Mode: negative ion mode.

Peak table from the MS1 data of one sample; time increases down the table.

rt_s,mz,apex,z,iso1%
539,264.814,1.6e1,-,-
539,295.792,1.2e1,-,-
539,447.664,8.1e0,-,-
540,243.854,2.3e1,-,-
541,256.824,2.1e1,-,-
541,262.816,1.9e1,-,-
541,363.707,1.7e1,-,-
542,220.823,2.6e1,-,-
542,319.752,2.1e1,-,-
542,630.967,1.6e1,-,-
542,160.930,9.1e0,-,-
543,310.777,2.7e1,-,-
543,145.895,2.3e1,-,-
543,632.964,1.8e1,-,-
543,176.851,1.3e1,-,-
543,488.764,1.3e1,-,-
543,330.766,1.0e1,-,-
544,776.896,2.4e1,-,-
544,639.009,1.7e1,-,-
544,322.743,1.6e1,-,-
544,605.624,1.2e1,-,-
544,420.761,1.2e1,-,-
544,178.841,1.0e1,-,-
544,222.858,7.3e0,-,-
545,782.912,2.8e1,-,-
545,673.963,2.0e1,-,-
545,239.867,1.3e1,-,-
545,674.921,1.2e1,-,-
545,134.886,9.1e0,-,-
546,188.878,1.6e1,-,-
546,263.812,1.0e1,-,-
547,174.858,2.6e1,-,-
547,102.928,2.6e1,-,-
547,296.789,2.1e1,-,-
547,145.892,2.1e1,-,-
547,416.762,2.0e1,-,-
547,248.933,1.5e1,-,-
548,529.049,2.1e1,-,-
548,494.697,1.7e1,-,-
548,222.825,1.6e1,-,-
